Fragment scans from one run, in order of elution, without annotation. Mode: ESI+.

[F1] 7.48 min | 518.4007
**Large [> 30 %]** 158.9648 / 162.0274 / 219.0757 / 227.1565 / 367.1213 / 379.9186 / 390.2655 / 395.8394 / 436.1794 / 441.3015 / 462.2659 / 472.1906 / 474.2645 / 516.2950

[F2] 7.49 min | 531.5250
**Large [> 30 %]** 164.1058 / 219.0970 / 260.1977 / 278.2108 / 294.1254 / 295.1329 / 304.1948 / 313.2775 / 314.1304 / 398.8935 / 419.1736 / 519.3196 / 528.3912 / 529.3085

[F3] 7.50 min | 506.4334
**Large [> 30 %]** 164.1060 / 398.2639 / 503.3469 / 504.3449 / 504.8201

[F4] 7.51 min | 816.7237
**Large [> 30 %]** 226.9536 / 303.1135 / 327.1418 / 390.2111 / 452.3214 / 691.3823 / 697.4438 / 698.4562 / 704.3717 / 733.4105 / 754.5056 / 755.5065 / 798.4974 / 813.4794

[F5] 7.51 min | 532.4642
**Large [> 30 %]** 149.0959 / 205.0767 / 219.0993 / 261.1362 / 262.1002 / 263.1067 / 268.0037 / 302.0890 / 394.8945 / 458.2891 / 500.3017
**Medium [5–30 %]** 219.1232 / 416.2139 / 428.4603

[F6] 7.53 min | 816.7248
**Large [> 30 %]** 371.1667 / 392.3091 / 434.2293 / 617.4470 / 690.3683 / 691.3794 / 697.4483 / 754.5090 / 755.5148 / 772.4880 / 798.5114 / 799.5179 / 813.4941 / 814.5013

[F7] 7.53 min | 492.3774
**Large [> 30 %]** 137.0722 / 164.0700 / 179.0658 / 186.0581 / 220.9355 / 246.7552 / 278.2059 / 288.9279 / 294.2114 / 330.7725 / 352.2361 / 418.9343 / 460.3678 / 490.2568

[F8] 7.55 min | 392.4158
**Large [> 30 %]** 221.1750 / 236.1608 / 250.1746 / 374.3026
**Medium [5–30 %]** 178.1208 / 220.1673 / 222.1817 / 238.1761 / 251.1745 / 264.1870 / 276.1918 / 290.2050 / 304.2220 / 375.3081

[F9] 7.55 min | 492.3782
**Large [> 30 %]** 208.0021 / 490.2672
**Medium [5–30 %]** 109.9892 / 205.8868 / 242.2810 / 274.1495 / 278.2117 / 279.2063 / 283.0264 / 288.9263 / 338.1520 / 366.1505 / 371.2509 / 456.3221

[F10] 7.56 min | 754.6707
**Large [> 30 %]** 330.1756 / 694.4521 / 695.4390
**Medium [5–30 %]** 158.9649 / 159.0755 / 227.0130 / 260.1950 / 283.2440 / 361.2063 / 367.2974 / 424.8982 / 555.8627 / 574.4088 / 735.4275

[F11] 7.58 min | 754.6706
**Large [> 30 %]** 330.1768 / 694.4514 / 695.4504
**Medium [5–30 %]** 196.1155 / 226.9544 / 282.2326 / 304.2399 / 317.1991 / 347.2272 / 419.2921 / 450.3733 / 451.3690 / 478.3648 / 696.4480

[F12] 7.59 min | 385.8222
**Large [> 30 %]** 100.1131 / 131.0821 / 193.1951 / 266.1598 / 286.1611 / 293.1948 / 343.2086 / 355.2032 / 355.7053 / 366.3152 / 371.7260 / 376.1585 / 380.7958 / 383.3284

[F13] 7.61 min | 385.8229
**Large [> 30 %]** 75.9513 / 165.1388 / 235.1365 / 250.1450 / 259.9059 / 293.1920 / 302.1955 / 325.1472 / 355.7094 / 365.3190 / 376.0543 / 383.3294
**Medium [5–30 %]** 218.1433 / 356.7182

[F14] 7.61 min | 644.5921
**Large [> 30 %]** 419.2849 / 431.3243 / 432.3260 / 475.3127
**Medium [5–30 %]** 226.9497 / 259.0533 / 278.2163 / 308.2199 / 345.2722 / 346.2359 / 359.7740 / 420.2909 / 568.2301 / 577.3780

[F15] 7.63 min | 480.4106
**Large [> 30 %]** 478.2697
**Medium [5–30 %]** 92.8615 / 187.0638 / 228.2290 / 288.9149 / 368.8705 / 439.0236 / 448.2585 / 448.6985 / 449.2550 / 456.7763 / 456.8486 / 467.7578 / 478.3287

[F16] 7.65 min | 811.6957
**Large [> 30 %]** 158.9624 / 226.9492 / 373.1033 / 385.1804 / 469.2723 / 497.2640 / 599.3028 / 654.3918 / 707.4203 / 746.5624 / 765.4244 / 777.4716 / 778.4779 / 809.5439

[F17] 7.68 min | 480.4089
**Large [> 30 %]** 296.3260 / 401.6683 / 452.2556 / 478.2697
**Medium [5–30 %]** 164.0294 / 256.3033 / 312.2220 / 334.1168 / 334.1895 / 350.8836 / 406.7728 / 430.2151 / 439.3210 / 466.2644

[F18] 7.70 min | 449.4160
**Large [> 30 %]** 231.0842 / 259.1209 / 280.1582 / 303.1863 / 312.7043 / 324.1617 / 336.1607 / 345.1913 / 360.1859 / 407.1904 / 420.2413 / 420.2650 / 427.1393 / 447.3102

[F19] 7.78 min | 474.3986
**Large [> 30 %]** 187.0281 / 213.0802 / 292.9224 / 301.8019 / 328.9508 / 330.9024 / 332.6747 / 405.0013 / 415.3495 / 419.7324 / 433.1434 / 471.2416 / 471.3311 / 472.2423

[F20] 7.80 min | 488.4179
**Large [> 30 %]** 148.0917 / 149.0934 / 150.0912 / 164.1060 / 268.8381 / 282.9023 / 288.9205 / 313.2144 / 382.8060 / 394.8508 / 400.2581 / 436.2796 / 437.2916 / 485.1197

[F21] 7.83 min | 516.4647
**Large [> 30 %]** 193.0404 / 223.1441 / 246.1101 / 260.1244 / 261.1217 / 279.1220 / 400.9033 / 473.3116 / 482.2928 / 486.7602 / 487.3267 / 488.3067 / 502.5582 / 513.7850

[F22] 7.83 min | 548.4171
**Large [> 30 %]** 156.1378 / 249.2271 / 294.1257 / 305.1225 / 346.1529 / 401.1304 / 446.2312 / 460.2606 / 461.3327 / 488.7552 / 490.2344 / 545.0088 / 545.3530 / 546.1288

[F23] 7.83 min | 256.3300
**Large [> 30 %]** 105.0175 / 119.0865 / 133.0945 / 140.0041 / 148.0482 / 168.9226 / 171.0343 / 179.9667 / 201.2028 / 215.0336 / 215.1270 / 249.1140

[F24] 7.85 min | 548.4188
**Large [> 30 %]** 175.1128 / 225.1912 / 226.9533 / 285.1294 / 417.2015 / 460.2640 / 469.7523 / 480.2814 / 482.2894 / 498.1675 / 498.7971 / 545.3751 / 546.3651 / 546.5653

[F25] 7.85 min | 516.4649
**Large [> 30 %]** 232.0952 / 260.1248 / 278.2083
**Medium [5–30 %]** 260.9116 / 261.1261 / 263.1228 / 279.1199 / 279.1883 / 280.1275 / 402.2278 / 431.2517 / 444.2710 / 452.8216 / 471.1636

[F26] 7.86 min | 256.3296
**Large [> 30 %]** 82.9990 / 108.0779 / 109.0980 / 119.0911 / 147.0478 / 153.9381 / 166.1595 / 168.9359 / 192.9938 / 201.1891 / 206.1898 / 231.0603 / 233.0548 / 254.1646

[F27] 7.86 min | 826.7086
**Large [> 30 %]** 159.0983 / 186.0719 / 258.1549 / 491.3727 / 496.3205 / 687.4141 / 705.3894 / 709.4519 / 711.4734 / 768.5263 / 809.5052 / 812.5184 / 823.5359 / 824.4631

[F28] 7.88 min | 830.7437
**Large [> 30 %]** 226.9531 / 711.4648 / 712.4739 / 768.5156 / 827.5026 / 828.5130
**Medium [5–30 %]** 267.1707 / 356.9158 / 420.8955 / 426.2764 / 579.3295 / 704.3928 / 705.3856 / 826.4861

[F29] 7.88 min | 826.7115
**Large [> 30 %]** 226.9531 / 350.8558 / 704.3743 / 704.4091 / 708.4290 / 709.4457 / 711.4726 / 712.4622 / 768.5275 / 812.5098 / 824.5236
**Medium [5–30 %]** 243.1025 / 448.2542 / 670.0762

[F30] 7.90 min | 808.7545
**Large [> 30 %]** 228.1578 / 297.2170 / 298.2108 / 325.2098 / 438.2888
**Medium [5–30 %]** 184.1305 / 194.1143 / 212.1228 / 220.1847 / 265.1642 / 326.2098 / 362.9172 / 392.0958 / 521.3216

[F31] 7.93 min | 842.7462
**Large [> 30 %]** 185.0415 / 301.0829 / 304.9035 / 420.1891 / 452.4269 / 579.3546 / 599.3419 / 626.7166 / 720.3904 / 720.4385 / 723.4713 / 794.7336 / 826.5475 / 839.5167

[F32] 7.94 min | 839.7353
**Large [> 30 %]** 185.0361 / 360.1516 / 362.1595 / 424.3145 / 499.3073 / 563.3461 / 569.8347 / 581.7180 / 605.3777 / 676.0272 / 718.3998 / 734.6823 / 780.5299 / 837.5038

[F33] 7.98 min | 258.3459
**Large [> 30 %]** 97.0256 / 131.0844 / 149.1372 / 170.9016 / 183.1733 / 188.9843 / 189.1605 / 197.0241 / 214.9198 / 219.0583 / 223.8878 / 237.1161 / 256.2615 / 256.2971

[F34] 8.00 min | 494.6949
**Large [> 30 %]** 288.9211 / 491.2882 / 492.2923
**Medium [5–30 %]** 226.9525 / 334.7247 / 355.7059 / 392.2022 / 411.2397 / 428.2912 / 433.8020 / 449.3090 / 463.2835 / 492.2423 / 492.5662

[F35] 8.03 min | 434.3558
**Large [> 30 %]** 109.0315 / 181.0681 / 200.0894 / 226.9528 / 259.0118 / 317.2417 / 320.1580 / 349.1913 / 353.2708 / 402.1911 / 409.1602 / 420.2502 / 431.7364 / 432.2410

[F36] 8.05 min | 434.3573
**Large [> 30 %]** 93.0703 / 111.0831 / 121.0311 / 157.0639 / 158.9636 / 183.9279 / 195.0052 / 322.7405 / 339.9502 / 342.1071 / 354.6931 / 361.1753 / 369.8790 / 386.7594

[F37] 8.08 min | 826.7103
**Large [> 30 %]** 146.9871 / 243.9404 / 288.9209 / 377.2784 / 417.2776 / 441.8954 / 534.8693 / 578.1479 / 596.3835 / 664.5085 / 693.3849 / 711.4715 / 812.5223 / 824.5369

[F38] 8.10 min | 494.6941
**Large [> 30 %]** 288.9234 / 492.2403
**Medium [5–30 %]** 242.1847 / 298.3275 / 299.1425 / 310.3475 / 358.9291 / 409.7318 / 424.2036 / 424.8879 / 463.3561 / 463.7931 / 476.7895 / 492.2920

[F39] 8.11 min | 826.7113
**Large [> 30 %]** 216.9195 / 220.9352 / 226.9437 / 239.2520 / 325.2239 / 363.9260 / 405.2654 / 418.8888 / 445.1346 / 609.3839 / 616.3884 / 711.4589 / 823.5156 / 824.5276

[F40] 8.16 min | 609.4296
**Large [> 30 %]** 200.9495 / 316.1907 / 448.2477 / 478.2298 / 480.7263 / 503.2530 / 515.2473 / 531.2327 / 532.2524 / 533.2479 / 550.2551 / 552.2991 / 591.2632 / 592.2635

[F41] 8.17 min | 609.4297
**Large [> 30 %]** 476.2234 / 477.2286 / 485.2307 / 499.2126 / 504.2498 / 518.2316 / 521.2434 / 531.2339 / 532.2367 / 549.2479 / 550.2521 / 559.2321 / 560.2289 / 591.2620

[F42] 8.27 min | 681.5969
**Large [> 30 %]** 135.0019 / 140.1148 / 153.1291 / 171.0915 / 239.2366 / 295.2529 / 379.2522 / 426.1897 / 441.5403 / 497.3110 / 578.1818 / 657.8221 / 673.6392 / 679.3112

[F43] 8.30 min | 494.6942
**Large [> 30 %]** 125.0591 / 179.0256 / 193.0154 / 193.1343 / 220.9404 / 226.9463 / 237.1699 / 288.9188 / 293.1403 / 307.1694 / 314.2823 / 366.1234 / 374.1545 / 479.3720

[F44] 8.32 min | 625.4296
**Large [> 30 %]** 126.0936 / 226.9488 / 451.2087 / 452.2057 / 492.2142 / 503.2453 / 521.2614 / 537.2476 / 538.2523 / 539.2610 / 547.2337 / 548.2366 / 565.2424 / 623.2517

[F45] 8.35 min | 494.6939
**Large [> 30 %]** 113.9642 / 158.9675 / 220.9336 / 262.1371 / 264.2353 / 270.3312 / 288.9226 / 343.6956 / 353.7724 / 357.9989 / 366.1693 / 448.4323 / 492.2191 / 492.5614

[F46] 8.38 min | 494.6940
**Large [> 30 %]** 220.9324 / 226.9533 / 242.8479 / 265.0930 / 294.9469 / 296.1186 / 376.1896 / 382.0629 / 416.3112 / 421.8181 / 428.8886 / 485.8695 / 491.3025 / 492.5633

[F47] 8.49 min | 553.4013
**Large [> 30 %]** 143.1409 / 187.0797 / 218.8786 / 227.1326 / 229.0860 / 314.2787 / 354.3748 / 418.8768 / 439.1601 / 459.9061 / 506.8582 / 526.9837 / 536.5134 / 551.3513

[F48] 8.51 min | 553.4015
**Large [> 30 %]** 158.9644 / 244.1706 / 288.9178 / 294.2179 / 300.9177 / 419.1768 / 425.9309 / 471.1843 / 481.9914 / 534.2992 / 549.6871 / 551.3303 / 551.4073 / 551.8398

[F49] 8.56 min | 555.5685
**Large [> 30 %]** 159.9674 / 243.9684 / 330.2728 / 350.8907 / 415.8888 / 553.2549
**Medium [5–30 %]** 117.0864 / 177.0530 / 272.0217 / 420.1929 / 500.4726 / 527.3721 / 552.3322 / 553.4720

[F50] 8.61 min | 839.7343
**Large [> 30 %]** 226.9559 / 497.3104 / 681.4169 / 682.4178 / 837.5496
**Medium [5–30 %]** 185.0413 / 566.8847 / 683.4276 / 702.8605 / 775.4319 / 793.4668 / 805.5159 / 806.5104 / 837.4839

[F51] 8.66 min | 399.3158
**Large [> 30 %]** 109.0999 / 146.1009 / 184.1630 / 196.1212 / 240.2441 / 287.3128 / 300.1761 / 308.8632 / 332.9543 / 348.1808 / 361.1947 / 365.0697 / 381.3204 / 396.3847

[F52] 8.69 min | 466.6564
**Large [> 30 %]** 141.9911 / 200.0980 / 200.9461 / 214.2583 / 240.2782 / 242.2906 / 285.0618 / 313.2710 / 322.8697 / 330.4105 / 368.0145 / 398.7312 / 399.2092 / 425.2292

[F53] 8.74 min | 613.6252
**Large [> 30 %]** 187.1096 / 189.1701 / 203.1349 / 226.9586 / 293.1026 / 304.1463 / 358.1604 / 378.8877 / 466.2429 / 479.8528 / 532.2448 / 569.3783 / 610.2802 / 611.4141

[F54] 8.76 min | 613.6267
**Large [> 30 %]** 203.0611 / 226.9492 / 277.1418 / 292.8932 / 446.9916 / 487.2363 / 556.3306 / 575.4857 / 582.9128 / 595.4796 / 597.3577 / 605.9940 / 610.2709 / 610.3487

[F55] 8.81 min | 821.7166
**Large [> 30 %]** 175.7869 / 226.9520 / 279.1328 / 301.0869 / 377.2742 / 391.2802 / 411.2352 / 427.2084 / 498.3046 / 535.5318 / 540.5764 / 625.3841 / 673.4059 / 681.4144

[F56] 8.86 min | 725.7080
**Large [> 30 %]** 166.0898 / 226.9479 / 242.9408 / 285.2468 / 285.2798 / 313.2700 / 468.1740 / 469.2784 / 470.2776 / 474.4158 / 497.3110 / 498.3096 / 683.3721 / 722.4723

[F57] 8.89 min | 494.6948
**Large [> 30 %]** 226.9527 / 241.1485 / 245.1291 / 256.3033 / 270.3130 / 285.2396 / 288.9219 / 356.9081 / 362.9283 / 370.8672 / 373.2044 / 440.8254 / 492.5444 / 492.8766

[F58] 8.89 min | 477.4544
**Large [> 30 %]** 123.0181 / 197.0808 / 211.1049 / 211.1328 / 227.1686 / 267.2256 / 278.1201 / 307.2252 / 321.7049 / 349.7083 / 409.2849 / 434.1832 / 474.3040 / 475.3167

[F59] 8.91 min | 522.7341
**Large [> 30 %]** 108.0838 / 243.0617 / 270.3137 / 313.2847 / 342.1882 / 380.1592 / 395.2262 / 443.1846 / 506.1147 / 517.0008 / 519.3185 / 519.3461 / 520.2335 / 521.2314

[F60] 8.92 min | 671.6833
**Large [> 30 %]** 133.0668 / 144.1472 / 194.1116 / 211.1414 / 272.0610 / 299.1941 / 309.6748 / 336.0545 / 438.1849 / 476.2638 / 512.2433 / 636.3918 / 668.4175 / 668.5503

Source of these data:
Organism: Cyanobacteria
Mass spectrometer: maXis
Preparation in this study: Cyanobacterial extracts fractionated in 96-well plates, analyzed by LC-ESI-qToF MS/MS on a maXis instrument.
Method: LC-ESI-qToF MS/MS, maXis
Data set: Cyanobacteria
